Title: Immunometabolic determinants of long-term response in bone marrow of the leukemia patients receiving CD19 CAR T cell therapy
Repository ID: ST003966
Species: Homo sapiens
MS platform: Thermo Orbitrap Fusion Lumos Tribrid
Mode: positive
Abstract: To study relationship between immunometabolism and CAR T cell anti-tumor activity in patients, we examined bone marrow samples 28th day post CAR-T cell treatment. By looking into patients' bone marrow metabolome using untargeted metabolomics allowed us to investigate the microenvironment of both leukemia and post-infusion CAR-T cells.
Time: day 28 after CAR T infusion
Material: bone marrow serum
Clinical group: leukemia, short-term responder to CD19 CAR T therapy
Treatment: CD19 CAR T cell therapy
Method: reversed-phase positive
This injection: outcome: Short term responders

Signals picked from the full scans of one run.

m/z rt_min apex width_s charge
1078.9304 8.09 1.7e7 3 2
1079.5571 8.09 1.1e7 3 -
1438.4886 8.09 8.6e6 3 -
1328.2227 8.09 7.7e6 4 -
1438.8234 8.09 6.9e6 5 -
1089.5610 8.09 6.8e6 4 -
1071.2402 8.10 1.1e7 3 -
1449.1604 8.10 9.7e6 5 -
1072.9918 8.10 8.9e6 3 -
1438.5724 8.10 7.8e6 5 -
1328.1441 8.10 7.6e6 5 -
1233.5642 8.10 7.5e6 5 -
316.2484 8.12 1.7e7 2 -
274.2741 8.33 1.5e7 2 1
342.2638 8.33 9.6e6 2 1
439.1883 8.39 4.7e7 3 2
351.1721 8.39 3.6e7 3 2
877.3686 8.39 1.2e7 3 1
583.2549 8.52 3.6e7 3 1
583.7565 8.52 7.2e6 2 -
368.2794 8.52 7.0e6 2 -
344.2795 8.57 1.1e7 2 1
512.3345 8.66 1.5e7 3 1
228.1960 8.66 9.8e6 5 1
370.2950 8.74 1.6e7 2 1
158.1539 8.75 8.7e6 2 -
351.1723 8.78 4.3e8 2 2
701.3369 8.78 1.4e8 2 1
342.1670 8.78 3.6e7 2 2
496.3398 8.78 2.6e7 54 1
522.3553 8.78 2.0e7 60 1
723.3190 8.78 1.7e7 2 1
383.1045 8.78 9.4e6 3 1
414.3004 8.84 1.6e7 2 1
286.1439 9.00 1.0e8 2 1
376.2594 9.03 9.9e7 3 1
393.2861 9.03 2.6e7 3 1
421.3174 9.03 1.1e7 3 1
398.2413 9.03 8.3e6 3 1
398.3266 9.06 7.2e6 3 1
327.0083 9.06 7.2e6 3 1
424.3423 9.16 2.2e7 3 1
602.4476 9.17 7.5e6 7 -
415.2118 9.24 5.1e7 2 1
460.2695 9.24 1.5e7 3 1
432.2382 9.24 1.3e7 2 1
437.1936 9.24 1.2e7 3 1
558.4211 9.24 8.2e6 7 1
514.3949 9.26 7.7e6 6 1
792.5677 9.30 7.5e6 8 1
400.3422 9.30 3.6e7 2 1
470.3687 9.32 7.0e6 6 1
748.5414 9.34 1.0e7 7 1
544.3872 9.34 7.3e6 7 2
522.3745 9.35 7.5e6 8 2
704.5154 9.36 1.2e7 7 1
426.3580 9.38 5.2e7 2 1
500.3613 9.38 9.1e6 8 2
660.4894 9.42 1.3e7 8 1
478.3481 9.42 8.7e6 8 2
617.4345 9.44 7.8e6 7 2
456.3351 9.45 9.6e6 7 -
616.4630 9.46 1.4e7 7 1
573.4084 9.47 1.3e7 7 2
595.4216 9.47 1.2e7 7 2
850.6094 9.47 8.8e6 8 1
357.2789 9.48 6.9e6 2 1
434.3220 9.48 6.8e6 7 2
712.4949 9.49 7.5e6 7 2
572.4370 9.50 1.1e7 7 1
551.3955 9.53 1.4e7 8 2
690.4814 9.53 8.3e6 8 1
806.5821 9.54 1.4e7 8 1
529.3822 9.55 1.5e7 8 2
668.4689 9.56 9.9e6 8 2
762.5573 9.57 1.7e7 7 1
112.0179 9.57 9.0e6 17 -
528.4107 9.58 8.6e6 6 1
646.4554 9.59 1.2e7 7 2
507.3689 9.60 1.6e7 7 2
624.4423 9.61 1.5e7 7 2
718.5310 9.62 1.8e7 7 1
602.4293 9.63 1.8e7 7 2
485.3558 9.63 1.6e7 7 2
908.6509 9.66 7.1e6 7 1
674.5048 9.67 1.6e7 7 1
463.3429 9.67 1.2e7 8 2
719.5021 9.67 8.1e6 8 2
580.4162 9.68 1.8e7 7 2
140.9857 9.69 7.2e6 8 1
558.4030 9.70 2.1e7 7 2
697.4894 9.70 1.2e7 7 2
864.6247 9.70 1.2e7 7 1
452.2773 9.70 6.8e6 3 1
675.4761 9.71 1.3e7 7 2
441.3298 9.71 6.7e6 7 2
542.3243 9.72 1.2e7 3 1
630.4788 9.73 1.2e7 6 1
653.4634 9.75 1.5e7 8 2
536.3900 9.77 2.0e7 8 2
820.5990 9.77 1.8e7 7 1
502.2931 9.77 7.6e6 3 -
514.3768 9.78 1.8e7 8 2
631.4502 9.78 1.8e7 7 2
478.2928 9.78 9.7e6 3 1
748.5231 9.78 7.6e6 7 2
431.3157 9.78 6.7e6 3 1
526.2927 9.79 3.3e7 3 1
777.5763 9.79 7.1e6 7 1
468.3084 9.80 3.5e7 4 1
609.4370 9.82 2.0e7 8 2
776.5727 9.82 1.6e7 7 -
586.4526 9.82 7.6e6 6 -
492.3638 9.83 1.6e7 8 2
518.3241 9.83 1.1e7 7 -
726.5104 9.83 1.1e7 8 2
140.9857 9.83 8.6e6 6 -
112.0179 9.84 1.4e7 20 -
704.4972 9.85 1.3e7 8 2
502.2931 9.86 8.1e7 3 1
587.4242 9.86 2.0e7 8 2
732.5470 9.88 1.5e7 7 1
478.2929 9.89 1.4e8 3 1
922.6666 9.89 8.0e6 6 1
682.4843 9.90 1.5e7 7 2
470.3506 9.90 1.1e7 7 2
565.4110 9.91 2.2e7 7 2
660.4712 9.91 1.7e7 7 -
543.3979 9.93 1.9e7 7 2
660.9730 9.93 1.2e7 7 2
878.6403 9.93 1.1e7 7 1
688.5205 9.93 1.1e7 7 1
755.5313 9.93 7.7e6 8 2
638.4581 9.97 1.6e7 8 2
528.3085 9.97 1.1e7 3 1
733.5180 9.97 1.0e7 8 2
494.3242 10.00 6.3e7 5 1
616.4449 10.00 1.7e7 8 2
521.3846 10.00 1.6e7 7 2
834.6146 10.00 1.2e7 7 1
711.5051 10.04 1.2e7 7 2
112.0179 10.05 1.5e7 10 -
568.3398 10.06 2.1e7 3 1
594.4319 10.06 1.9e7 7 2
689.4918 10.06 1.1e7 8 2
790.5885 10.06 1.1e7 6 1
291.2532 10.07 8.3e7 3 1
335.2793 10.07 5.2e7 3 1
313.2352 10.07 3.0e7 3 1
336.3109 10.07 1.7e7 3 1
357.2612 10.07 1.6e7 3 1
380.3371 10.07 1.2e7 3 1
499.3717 10.07 1.1e7 7 2
308.2798 10.08 4.1e7 3 1
352.3058 10.08 3.9e7 3 1
504.3086 10.10 1.9e7 2 1
572.4186 10.10 1.5e7 8 2
157.9885 10.10 8.0e6 87 -
477.3584 10.10 8.0e6 7 2
116.9619 10.10 7.7e6 29 -
667.4790 10.11 1.5e7 8 2
528.3085 10.13 7.9e6 3 1
645.4657 10.15 1.3e7 7 2
544.3398 10.16 1.3e8 4 1
550.4056 10.16 1.4e7 7 2
300.6337 10.16 8.6e6 4 -
301.1331 10.16 7.5e6 5 2
740.5258 10.16 6.8e6 8 1
623.9541 10.18 8.4e6 8 -
112.0179 10.19 1.6e7 9 -
305.2689 10.19 1.3e7 5 1
322.2953 10.19 9.4e6 5 1
454.2929 10.20 3.0e7 3 1
623.4525 10.21 1.2e7 8 -
528.3923 10.22 9.5e6 7 2
718.5126 10.22 8.5e6 8 2
601.4396 10.25 1.2e7 6 2
696.4996 10.25 8.5e6 7 2
506.3793 10.25 7.6e6 6 1
674.4863 10.27 6.8e6 8 2
289.1331 10.29 2.1e7 6 2
288.6336 10.29 2.1e7 6 -
548.7994 10.29 1.4e7 5 2
577.2579 10.29 1.1e7 6 1
548.2994 10.29 7.6e6 5 -
520.3396 10.30 4.5e8 6 1
542.3215 10.30 1.6e7 5 1
1039.6704 10.30 8.3e6 4 1
482.3238 10.30 8.1e6 6 1
579.4264 10.31 7.1e6 8 2
112.0187 10.34 1.6e7 2 -
480.3084 10.35 4.2e7 3 1
100.5099 10.35 1.7e7 69 -
575.2556 10.36 1.0e7 3 1
570.3552 10.37 7.6e6 5 1
111.5200 10.39 1.9e7 3 -
116.9619 10.39 7.6e6 5 -
100.0111 10.40 5.7e7 83 -
112.0179 10.40 1.8e7 14 -
111.0202 10.41 4.3e7 110 -
